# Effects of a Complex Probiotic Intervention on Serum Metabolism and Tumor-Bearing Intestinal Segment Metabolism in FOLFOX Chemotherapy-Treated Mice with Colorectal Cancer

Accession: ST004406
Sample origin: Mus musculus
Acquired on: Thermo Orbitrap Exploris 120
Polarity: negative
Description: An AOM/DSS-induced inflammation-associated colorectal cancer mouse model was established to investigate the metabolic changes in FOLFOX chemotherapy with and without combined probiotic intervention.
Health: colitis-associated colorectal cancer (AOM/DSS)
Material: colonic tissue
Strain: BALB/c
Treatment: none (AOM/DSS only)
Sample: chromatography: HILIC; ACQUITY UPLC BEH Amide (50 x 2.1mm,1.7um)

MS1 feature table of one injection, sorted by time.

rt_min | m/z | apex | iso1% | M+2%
2.76 | 257.238 | 7.6e4 | - | -
2.78 | 116.928 | 2.3e5 | - | -
2.78 | 523.018 | 1.7e5 | - | -
2.78 | 379.003 | 9.2e4 | - | -
2.78 | 194.905 | 8.4e4 | - | -
2.79 | 203.103 | 7.7e5 | - | -
2.79 | 348.021 | 5.2e5 | - | -
2.79 | 363.997 | 4.8e5 | - | -
2.79 | 209.948 | 3.0e5 | - | -
2.79 | 424.006 | 2.3e5 | - | -
2.80 | 558.979 | 5.6e5 | - | -
2.80 | 417.999 | 3.7e5 | - | -
2.80 | 433.973 | 3.1e5 | - | -
2.80 | 493.983 | 2.7e5 | - | -
2.80 | 226.082 | 1.6e5 | - | -
2.80 | 329.248 | 1.3e5 | - | -
2.81 | 387.106 | 8.6e5 | - | -
2.81 | 912.045 | 5.2e5 | 29 | 41
2.81 | 187.002 | 2.8e5 | - | -
2.81 | 1029.071 | 2.0e5 | 75 | -
2.81 | 134.894 | 1.8e5 | - | -
2.81 | 316.033 | 1.7e5 | - | -
2.81 | 306.085 | 1.6e5 | - | -
2.81 | 383.159 | 1.6e5 | - | -
2.81 | 417.321 | 1.4e5 | - | -
2.81 | 398.079 | 1.2e5 | - | -
2.81 | 223.932 | 1.2e5 | - | -
2.81 | 158.045 | 9.9e4 | - | -
2.81 | 346.080 | 8.0e4 | - | -
2.81 | 1157.087 | 7.5e4 | - | -
2.81 | 351.096 | 7.4e4 | - | -
2.82 | 1061.614 | 1.2e6 | 94 | -
2.82 | 874.593 | 8.8e5 | 86 | -
2.82 | 937.099 | 7.5e5 | 153 | -
2.82 | 1021.085 | 7.5e5 | 45 | 57
2.82 | 79.957 | 7.2e5 | - | -
2.82 | 125.006 | 5.8e5 | - | -
2.82 | 1073.602 | 5.5e5 | - | -
2.82 | 947.588 | 5.1e5 | 90 | -
2.82 | 1011.094 | 4.7e5 | - | -
2.82 | 1000.606 | 4.5e5 | - | -
2.82 | 1010.096 | 4.5e5 | - | -
2.82 | 885.082 | 4.5e5 | 86 | 32
2.82 | 374.035 | 4.4e5 | - | -
2.82 | 1135.110 | 4.3e5 | 101 | -
2.82 | 338.011 | 4.2e5 | - | -
2.82 | 1072.603 | 4.0e5 | - | -
2.82 | 1198.615 | 3.4e5 | - | -
2.82 | 955.576 | 3.3e5 | 85 | 43
2.82 | 1081.589 | 3.2e5 | - | -
2.82 | 1018.083 | 3.0e5 | 92 | -
2.82 | 948.089 | 2.9e5 | 160 | -
2.82 | 125.004 | 2.5e5 | - | -
2.82 | 893.069 | 2.5e5 | 91 | -
2.82 | 885.583 | 2.4e5 | 164 | -
2.82 | 83.231 | 2.3e5 | - | -
2.82 | 1162.074 | 2.2e5 | 47 | 63
2.82 | 823.574 | 2.1e5 | - | -
2.82 | 97.122 | 2.1e5 | - | -
2.82 | 822.575 | 2.0e5 | - | -
2.82 | 1083.591 | 2.0e5 | 83 | -
2.82 | 1091.578 | 1.7e5 | - | -
2.82 | 628.056 | 1.4e5 | - | -
2.82 | 966.563 | 1.3e5 | 97 | 44
2.82 | 503.041 | 1.2e5 | - | -
2.82 | 211.038 | 1.1e5 | - | -
2.82 | 298.022 | 9.6e4 | - | -
2.82 | 241.046 | 9.6e4 | - | -
2.82 | 326.995 | 8.6e4 | - | -
2.82 | 904.059 | 8.2e4 | - | -
2.82 | 1085.090 | 8.2e4 | - | -
2.82 | 905.056 | 7.8e4 | - | -
2.83 | 896.071 | 9.0e5 | 29 | 37
2.83 | 1146.098 | 5.8e5 | 55 | 46
2.83 | 1037.059 | 4.4e5 | 34 | 43
2.83 | 1092.574 | 2.2e5 | - | -
2.83 | 433.068 | 1.8e5 | - | -
2.83 | 958.575 | 1.6e5 | 91 | -
2.83 | 1154.085 | 1.6e5 | 114 | -
2.83 | 1021.585 | 1.1e5 | 66 | -
2.83 | 295.227 | 8.8e4 | - | -
2.83 | 227.128 | 8.5e4 | - | -
2.83 | 1103.566 | 7.6e4 | - | -
2.84 | 787.031 | 7.4e5 | 19 | 32
2.84 | 662.017 | 7.3e5 | 17 | -
2.84 | 403.101 | 4.6e5 | - | -
2.84 | 773.051 | 4.2e5 | - | -
2.84 | 181.028 | 3.7e5 | - | -
2.84 | 205.064 | 3.5e5 | - | -
2.84 | 364.090 | 3.0e5 | - | -
2.84 | 772.055 | 2.7e5 | - | -
2.84 | 244.129 | 2.5e5 | - | -
2.84 | 647.041 | 2.1e5 | - | -
2.84 | 1059.037 | 1.9e5 | - | -
2.84 | 105.019 | 1.2e5 | - | -
2.84 | 1045.056 | 1.1e5 | - | -
2.84 | 1168.077 | 1.0e5 | - | -
2.85 | 411.981 | 1.0e6 | - | -
2.85 | 346.989 | 8.1e5 | 9 | 8
2.85 | 242.051 | 5.2e5 | - | -
2.85 | 809.010 | 3.7e5 | - | -
2.85 | 793.035 | 3.0e5 | - | -
2.85 | 934.023 | 2.9e5 | - | -
2.85 | 811.006 | 1.5e5 | - | -
2.85 | 304.069 | 1.5e5 | - | -
2.85 | 699.970 | 1.4e5 | - | -
2.85 | 685.989 | 1.3e5 | - | -
2.85 | 920.043 | 1.1e5 | - | -
2.85 | 227.066 | 9.8e4 | - | -
2.85 | 949.997 | 9.7e4 | - | -
2.86 | 558.981 | 6.0e5 | 15 | 26
2.86 | 543.001 | 4.3e5 | 34 | 48
2.86 | 683.997 | 3.9e5 | - | -
2.86 | 493.983 | 3.5e5 | - | -
2.86 | 478.007 | 3.0e5 | 29 | -
2.86 | 668.023 | 2.6e5 | - | -
2.86 | 705.974 | 2.2e5 | - | -
2.86 | 574.955 | 2.2e5 | - | -
2.86 | 331.263 | 2.1e5 | - | -
2.86 | 830.989 | 1.9e5 | - | -
2.86 | 509.959 | 1.2e5 | - | -
2.86 | 846.962 | 1.1e5 | - | -
2.86 | 576.952 | 1.0e5 | - | -
2.86 | 596.943 | 9.6e4 | - | -
2.86 | 435.970 | 9.4e4 | - | -
2.86 | 553.993 | 9.3e4 | - | -
2.86 | 640.979 | 8.9e4 | - | -
2.86 | 670.015 | 8.6e4 | - | -
2.86 | 292.035 | 8.6e4 | - | -
2.86 | 625.004 | 8.2e4 | - | -
2.86 | 495.979 | 8.2e4 | - | -
2.86 | 707.970 | 8.1e4 | - | -
2.86 | 429.955 | 7.8e4 | - | -
2.88 | 327.232 | 8.7e5 | 25 | -
2.88 | 209.948 | 5.7e5 | 14 | 15
2.88 | 417.999 | 5.6e5 | - | -
2.88 | 134.049 | 5.2e5 | - | -
2.88 | 333.986 | 5.0e5 | 18 | 19
2.88 | 433.973 | 4.8e5 | - | -
2.88 | 275.031 | 4.3e5 | - | -
2.88 | 413.014 | 3.7e5 | 23 | 19
2.88 | 227.960 | 2.5e5 | - | -
2.88 | 580.970 | 2.0e5 | - | -
2.88 | 353.005 | 1.6e5 | - | -
2.88 | 721.950 | 1.5e5 | - | -
2.88 | 270.046 | 1.5e5 | - | -
2.88 | 271.967 | 1.5e5 | - | -
2.88 | 449.947 | 1.3e5 | - | -
2.88 | 308.054 | 1.3e5 | - | -
2.88 | 564.996 | 1.3e5 | - | -
2.88 | 444.965 | 1.2e5 | - | -
2.88 | 307.263 | 1.2e5 | - | -
2.88 | 689.999 | 1.2e5 | - | -
2.88 | 489.000 | 1.2e5 | - | -
2.88 | 210.038 | 1.1e5 | - | -
2.88 | 480.981 | 1.1e5 | - | -
2.89 | 206.010 | 7.3e5 | - | -
2.89 | 305.248 | 5.0e5 | - | -
2.89 | 217.082 | 4.2e5 | - | -
2.89 | 428.990 | 3.7e5 | 14 | 20
2.89 | 258.082 | 3.6e5 | - | -
2.89 | 302.072 | 3.5e5 | - | -
2.89 | 349.963 | 2.6e5 | - | -
2.89 | 213.012 | 1.9e5 | - | -
2.89 | 274.060 | 1.8e5 | - | -
2.89 | 355.980 | 1.7e5 | - | -
2.89 | 368.115 | 1.6e5 | - | -
2.89 | 496.957 | 1.5e5 | - | -
2.89 | 431.965 | 1.4e5 | - | -
2.89 | 198.074 | 1.4e5 | - | -
2.89 | 518.951 | 1.2e5 | - | -
2.89 | 575.985 | 1.2e5 | - | -
2.89 | 323.076 | 1.1e5 | - | -
2.89 | 495.017 | 1.1e5 | - | -
2.89 | 526.967 | 8.8e4 | - | -
2.89 | 643.953 | 7.9e4 | - | -
2.90 | 341.082 | 1.1e6 | 12 | -
2.90 | 363.997 | 5.1e5 | 13 | 15
2.90 | 224.958 | 4.4e5 | - | -
2.90 | 267.145 | 2.8e5 | - | -
2.90 | 221.983 | 2.4e5 | - | -
2.90 | 415.989 | 1.3e5 | - | -
2.90 | 371.954 | 1.3e5 | - | -
2.90 | 368.979 | 1.2e5 | - | -
2.90 | 226.995 | 1.0e5 | - | -
2.90 | 163.999 | 1.0e5 | - | -
2.90 | 513.967 | 9.3e4 | - | -
2.90 | 306.096 | 9.2e4 | - | -
2.90 | 255.046 | 9.1e4 | - | -
2.90 | 560.011 | 7.4e4 | - | -
2.91 | 182.031 | 1.1e6 | 6 | -
2.91 | 167.020 | 7.6e5 | 5 | -
2.91 | 348.021 | 5.0e5 | 19 | 21
2.91 | 268.993 | 3.3e5 | 15 | 14
2.91 | 284.970 | 3.1e5 | - | -
2.91 | 276.101 | 2.0e5 | - | -
2.91 | 424.007 | 1.8e5 | 24 | 23
2.91 | 430.024 | 1.7e5 | - | -
2.91 | 510.992 | 1.6e5 | - | -
2.91 | 240.035 | 1.4e5 | - | -
2.91 | 379.972 | 1.4e5 | - | -
2.91 | 506.009 | 1.2e5 | - | -
2.91 | 408.029 | 1.1e5 | - | -
2.91 | 288.012 | 9.3e4 | - | -
2.91 | 258.097 | 8.7e4 | - | -
2.91 | 267.009 | 8.2e4 | - | -
2.91 | 287.944 | 7.7e4 | - | -
2.92 | 445.999 | 2.6e5 | 16 | 17
2.92 | 366.972 | 1.6e5 | - | -
2.92 | 350.995 | 1.5e5 | - | -
2.92 | 461.974 | 1.4e5 | - | -
2.92 | 139.026 | 1.2e5 | - | -
2.92 | 528.002 | 1.1e5 | - | -
2.92 | 464.949 | 8.1e4 | - | -
2.92 | 543.977 | 7.9e4 | - | -
2.92 | 521.985 | 7.6e4 | - | -
2.93 | 429.135 | 3.4e5 | 16 | -
2.93 | 116.928 | 2.3e5 | - | -
2.93 | 180.066 | 1.6e5 | - | -
2.93 | 206.974 | 1.5e5 | - | -
2.93 | 383.980 | 1.3e5 | - | -
2.93 | 236.991 | 1.3e5 | - | -
2.93 | 361.988 | 1.3e5 | 26 | -
2.93 | 425.039 | 1.2e5 | 38 | 29
2.93 | 194.905 | 1.2e5 | - | -
2.93 | 448.974 | 1.1e5 | - | -
2.93 | 538.993 | 9.0e4 | - | -
2.93 | 235.953 | 8.9e4 | - | -
2.94 | 283.028 | 8.3e5 | 18 | 14
2.94 | 219.977 | 7.4e5 | 4 | -
2.94 | 299.004 | 5.9e5 | 8 | -
2.94 | 203.999 | 5.3e5 | 12 | 15
2.94 | 359.013 | 4.9e5 | 22 | 13
2.94 | 381.006 | 3.8e5 | 14 | 12
2.94 | 343.036 | 3.6e5 | 36 | 26
2.94 | 365.030 | 2.8e5 | 23 | 14
2.94 | 441.016 | 2.2e5 | 24 | -
2.94 | 286.002 | 2.1e5 | - | -
2.94 | 222.951 | 1.7e5 | - | -
2.94 | 463.008 | 1.6e5 | - | -
2.94 | 301.979 | 1.6e5 | - | -
2.94 | 374.991 | 1.5e5 | - | -
2.94 | 456.991 | 1.4e5 | - | -
2.94 | 523.018 | 1.2e5 | - | -
2.94 | 368.005 | 1.0e5 | - | -
2.94 | 465.983 | 9.8e4 | - | -
2.94 | 447.033 | 7.6e4 | - | -
2.96 | 247.093 | 3.6e5 | - | -
2.96 | 238.049 | 2.7e5 | - | -
2.96 | 174.992 | 2.2e5 | - | -
2.96 | 223.019 | 1.3e5 | - | -
2.96 | 223.081 | 7.7e4 | - | -
2.96 | 376.085 | 7.5e4 | - | -
2.97 | 256.067 | 9.1e5 | - | -
2.97 | 244.129 | 7.6e5 | - | -
2.97 | 236.004 | 4.1e5 | - | -
2.97 | 236.051 | 3.2e5 | - | -
2.97 | 99.006 | 2.0e5 | - | -
2.97 | 224.067 | 1.9e5 | - | -
2.97 | 443.114 | 1.5e5 | - | -
2.97 | 173.093 | 1.5e5 | - | -
2.97 | 173.104 | 1.1e5 | - | -
2.97 | 283.077 | 1.0e5 | - | -
2.97 | 166.983 | 8.6e4 | - | -
2.97 | 253.092 | 8.1e4 | - | -
2.97 | 125.900 | 8.0e4 | - | -
2.98 | 143.991 | 4.8e5 | - | -
2.98 | 272.044 | 2.3e5 | - | -
2.98 | 270.083 | 1.7e5 | - | -
2.98 | 452.022 | 1.4e5 | - | -
2.98 | 196.058 | 1.2e5 | - | -
2.98 | 151.026 | 1.0e5 | - | -
2.98 | 128.071 | 9.9e4 | - | -
2.98 | 228.035 | 7.7e4 | - | -
2.99 | 314.979 | 2.6e5 | - | -
2.99 | 478.983 | 2.0e5 | - | -
2.99 | 399.955 | 1.4e5 | - | -
2.99 | 360.931 | 1.1e5 | - | -
2.99 | 415.930 | 9.4e4 | - | -
2.99 | 300.999 | 8.7e4 | - | -
2.99 | 281.903 | 7.7e4 | - | -
3.00 | 116.035 | 9.5e5 | - | -
3.00 | 376.905 | 4.1e5 | - | -
3.00 | 278.928 | 3.7e5 | - | -
3.00 | 412.956 | 2.6e5 | - | -
3.00 | 510.932 | 1.9e5 | - | -
3.00 | 300.003 | 8.0e4 | - | -
3.01 | 75.008 | 9.8e5 | - | -
3.01 | 212.032 | 2.8e5 | - | -
3.01 | 189.087 | 2.5e5 | - | -
3.01 | 670.835 | 1.9e5 | - | -
3.01 | 509.862 | 1.6e5 | - | -
3.02 | 230.114 | 1.6e5 | - | -
3.02 | 532.923 | 1.2e5 | - | -
3.02 | 411.885 | 1.1e5 | - | -
3.02 | 145.098 | 9.0e4 | - | -
3.02 | 110.024 | 8.4e4 | - | -
3.03 | 171.077 | 1.1e6 | - | -
3.03 | 648.851 | 9.5e5 | 17 | 49
3.03 | 784.786 | 9.3e5 | 26 | -
3.03 | 142.975 | 9.0e5 | - | -
3.03 | 550.875 | 7.5e5 | 16 | 38
3.03 | 646.874 | 5.5e5 | - | -
3.03 | 604.863 | 5.2e5 | - | -
3.03 | 134.047 | 5.0e5 | - | -
3.03 | 179.038 | 4.6e5 | - | -
3.03 | 119.016 | 4.5e5 | - | -
3.03 | 884.742 | 4.4e5 | 36 | -
3.03 | 452.899 | 3.8e5 | - | -
3.03 | 278.087 | 3.8e5 | - | -
3.03 | 689.782 | 3.5e5 | - | -
3.03 | 352.211 | 3.3e5 | - | -
3.03 | 886.726 | 3.2e5 | 34 | -
3.03 | 99.008 | 3.1e5 | - | -
3.03 | 187.001 | 3.0e5 | - | -
3.03 | 707.770 | 2.9e5 | - | -
3.03 | 882.762 | 2.8e5 | - | -
3.03 | 787.762 | 2.7e5 | - | -
3.03 | 708.761 | 2.7e5 | - | -
3.03 | 738.773 | 2.6e5 | - | -
3.03 | 757.751 | 2.6e5 | - | -
3.03 | 606.861 | 2.5e5 | - | -
3.03 | 137.996 | 2.5e5 | - | -
3.03 | 336.970 | 2.4e5 | - | -
3.03 | 806.737 | 2.4e5 | 80 | -
3.03 | 434.946 | 2.4e5 | - | -
3.03 | 233.077 | 2.2e5 | - | -
3.03 | 984.705 | 2.2e5 | - | -
3.03 | 982.720 | 2.2e5 | - | -
3.03 | 737.783 | 2.2e5 | - | -
3.03 | 756.759 | 2.2e5 | - | -
3.03 | 262.092 | 2.1e5 | - | -
3.03 | 856.719 | 2.1e5 | - | -
3.03 | 188.082 | 2.1e5 | - | -
3.03 | 736.788 | 2.0e5 | - | -
3.03 | 805.744 | 2.0e5 | - | -
3.03 | 857.713 | 1.9e5 | - | -
3.03 | 888.711 | 1.9e5 | - | -
3.03 | 214.048 | 1.9e5 | - | -
3.03 | 148.040 | 1.9e5 | - | -
3.03 | 855.727 | 1.8e5 | - | -
3.03 | 824.721 | 1.8e5 | - | -
3.03 | 826.706 | 1.8e5 | - | -
3.03 | 808.722 | 1.7e5 | 73 | -
3.03 | 189.066 | 1.7e5 | - | -
3.03 | 244.082 | 1.7e5 | - | -
3.03 | 238.993 | 1.7e5 | - | -
3.03 | 739.767 | 1.7e5 | - | -
3.03 | 905.706 | 1.7e5 | - | -
3.03 | 190.035 | 1.7e5 | - | -
3.03 | 102.019 | 1.6e5 | - | -
3.03 | 657.787 | 1.5e5 | - | -
3.03 | 746.827 | 1.5e5 | - | -
3.03 | 986.686 | 1.4e5 | - | -
3.03 | 379.224 | 1.4e5 | - | -
3.03 | 147.946 | 1.4e5 | - | -
3.03 | 307.122 | 1.4e5 | - | -
3.03 | 260.077 | 1.4e5 | - | -
3.03 | 639.804 | 1.4e5 | - | -
3.03 | 789.745 | 1.3e5 | - | -
3.03 | 706.775 | 1.3e5 | - | -
3.03 | 173.056 | 1.3e5 | - | -
3.03 | 744.776 | 1.3e5 | - | -
3.03 | 86.024 | 1.3e5 | - | -
3.03 | 955.689 | 1.3e5 | - | -
3.03 | 956.681 | 1.3e5 | - | -
3.03 | 510.883 | 1.3e5 | - | -
3.03 | 221.154 | 1.2e5 | - | -
3.03 | 161.035 | 1.2e5 | - | -
3.03 | 922.697 | 1.1e5 | - | -
3.03 | 412.906 | 1.1e5 | - | -
3.03 | 840.755 | 1.1e5 | - | -
3.03 | 810.706 | 1.0e5 | 62 | -
3.03 | 739.272 | 1.0e5 | - | -
3.03 | 836.752 | 1.0e5 | - | -
3.03 | 758.249 | 1.0e5 | - | -
3.03 | 454.898 | 1.0e5 | - | -
3.03 | 453.895 | 1.0e5 | - | -
3.03 | 1026.627 | 9.8e4 | 72 | -
3.03 | 709.259 | 9.8e4 | - | -
3.03 | 857.216 | 9.8e4 | - | -
3.03 | 708.267 | 9.3e4 | - | -
3.03 | 166.061 | 9.2e4 | - | -
3.03 | 1025.634 | 9.2e4 | - | -
3.03 | 97.978 | 9.1e4 | - | -
3.03 | 807.236 | 9.0e4 | - | -
3.03 | 132.946 | 8.7e4 | - | -
3.03 | 377.209 | 8.7e4 | - | -
3.03 | 212.957 | 8.7e4 | - | -
3.03 | 100.040 | 8.2e4 | - | -
3.03 | 630.898 | 8.2e4 | - | -
3.03 | 154.062 | 8.0e4 | - | -
3.03 | 76.313 | 7.9e4 | - | -
3.03 | 172.985 | 7.6e4 | - | -
3.05 | 788.759 | 3.6e5 | - | -
3.05 | 644.799 | 2.9e5 | - | -
3.05 | 659.774 | 2.6e5 | - | -
3.05 | 709.755 | 1.9e5 | 53 | -
3.05 | 758.744 | 1.9e5 | 64 | -
3.05 | 742.776 | 1.7e5 | - | -
